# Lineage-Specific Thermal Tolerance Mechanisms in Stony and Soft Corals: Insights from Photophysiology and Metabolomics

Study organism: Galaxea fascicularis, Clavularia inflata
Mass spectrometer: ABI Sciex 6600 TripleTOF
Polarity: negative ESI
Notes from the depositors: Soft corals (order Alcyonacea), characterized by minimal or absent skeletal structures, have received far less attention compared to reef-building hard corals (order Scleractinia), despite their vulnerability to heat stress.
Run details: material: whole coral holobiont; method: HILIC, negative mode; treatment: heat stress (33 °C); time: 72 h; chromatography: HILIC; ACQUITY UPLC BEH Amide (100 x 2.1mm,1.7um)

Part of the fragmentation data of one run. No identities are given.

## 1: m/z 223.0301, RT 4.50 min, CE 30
peakList = [(59.015, 100), (145.025, 49)]

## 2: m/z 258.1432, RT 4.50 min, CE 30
peakList = [(59.014, 100)]

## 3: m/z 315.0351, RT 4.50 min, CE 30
peakList = [(59.015, 24), (80.965, 100), (87.010, 30), (248.984, 50), (255.223, 13)]

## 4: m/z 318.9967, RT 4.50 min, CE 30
peakList = [(59.013, 23), (59.018, 23), (61.988, 10), (148.004, 22), (158.038, 23), (160.017, 23), (161.009, 100), (176.969, 44), (230.947, 9)]

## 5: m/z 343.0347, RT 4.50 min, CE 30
peakList = [(59.015, 52), (157.033, 23), (201.023, 100), (228.166, 6)]

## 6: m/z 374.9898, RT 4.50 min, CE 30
peakList = [(59.014, 16), (156.977, 6), (173.013, 19), (217.003, 100)]

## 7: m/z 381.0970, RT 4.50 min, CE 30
peakList = [(59.017, 72), (149.105, 100), (260.963, 76), (286.086, 20), (302.963, 81), (303.070, 61), (304.083, 41)]

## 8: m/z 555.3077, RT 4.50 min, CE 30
peakList = [(139.046, 52), (299.206, 100), (410.243, 36), (511.315, 80), (525.296, 61), (525.320, 41)]

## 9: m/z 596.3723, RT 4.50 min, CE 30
peakList = [(283.170, 17), (411.277, 34), (442.307, 13), (596.377, 100)]

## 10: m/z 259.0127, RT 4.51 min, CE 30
peakList = [(96.959, 91), (117.008, 67), (138.972, 100), (138.982, 55), (198.988, 22)]

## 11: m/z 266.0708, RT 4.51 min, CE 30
peakList = [(96.960, 100), (134.042, 88)]

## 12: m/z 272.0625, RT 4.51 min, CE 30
peakList = [(59.014, 15), (61.989, 33), (130.086, 100), (210.063, 22), (212.076, 13)]

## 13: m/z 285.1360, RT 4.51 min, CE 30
peakList = [(59.014, 100), (61.989, 31), (178.066, 21), (198.986, 56)]

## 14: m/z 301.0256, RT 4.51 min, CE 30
peakList = [(59.014, 22), (115.024, 5), (159.015, 100), (201.032, 6), (241.003, 17)]

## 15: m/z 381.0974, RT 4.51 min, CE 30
peakList = [(59.015, 18), (189.100, 11), (201.023, 44), (217.005, 46), (260.958, 100), (289.037, 13), (308.068, 41)]

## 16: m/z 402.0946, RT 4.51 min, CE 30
peakList = [(61.989, 41), (84.009, 9), (139.030, 16), (177.972, 4), (184.057, 100), (197.029, 5), (240.938, 26), (242.067, 16), (402.098, 50)]

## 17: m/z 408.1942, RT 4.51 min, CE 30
peakList = [(130.089, 8), (143.122, 9), (187.106, 100), (217.057, 7)]

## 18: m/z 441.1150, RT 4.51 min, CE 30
peakList = [(114.056, 11), (149.112, 13), (189.105, 5), (201.026, 69), (217.002, 100), (286.056, 29), (291.057, 18), (305.087, 24), (308.067, 52), (323.089, 75), (352.037, 7), (359.014, 7), (363.098, 13), (366.075, 27), (381.103, 68)]

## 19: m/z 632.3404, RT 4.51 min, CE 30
peakList = [(411.292, 16), (428.275, 4), (588.254, 25), (588.283, 3), (596.373, 100), (632.343, 8)]

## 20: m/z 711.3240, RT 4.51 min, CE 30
peakList = [(414.159, 14), (596.247, 10), (711.316, 100)]

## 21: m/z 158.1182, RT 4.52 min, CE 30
peakList = [(61.988, 100)]

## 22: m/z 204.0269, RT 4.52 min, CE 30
peakList = [(56.965, 4), (59.013, 100), (60.018, 49), (61.017, 17), (61.990, 32)]

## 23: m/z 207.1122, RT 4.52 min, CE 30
peakList = [(136.058, 100)]

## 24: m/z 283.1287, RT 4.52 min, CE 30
peakList = [(59.013, 21), (61.989, 59), (107.060, 8), (134.091, 5), (148.075, 8), (149.107, 27), (154.015, 18), (156.066, 6), (157.033, 6), (159.094, 40), (171.096, 8), (177.070, 5), (177.094, 5), (189.103, 100), (191.123, 5), (193.095, 20), (195.077, 22), (201.022, 5)]

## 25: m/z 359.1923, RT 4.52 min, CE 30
peakList = [(59.014, 30), (156.982, 5), (157.035, 3), (173.015, 21), (201.022, 21), (217.003, 100)]

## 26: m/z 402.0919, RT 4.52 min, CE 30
peakList = [(61.988, 71), (138.026, 5), (184.057, 100), (242.056, 19), (402.088, 49)]

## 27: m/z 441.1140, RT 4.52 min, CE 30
peakList = [(59.018, 7), (149.114, 12), (201.018, 10), (201.027, 24), (217.006, 100), (286.066, 8), (308.067, 28), (323.086, 45), (359.018, 13), (381.097, 38)]

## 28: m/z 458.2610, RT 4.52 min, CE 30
peakList = [(144.077, 23), (242.187, 6), (370.243, 15), (414.236, 100), (428.225, 98), (458.256, 89)]

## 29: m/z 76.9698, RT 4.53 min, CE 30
peakList = [(59.970, 43), (76.968, 100)]

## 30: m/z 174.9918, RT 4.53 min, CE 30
peakList = [(59.014, 100), (72.994, 4), (114.969, 8), (132.974, 6)]
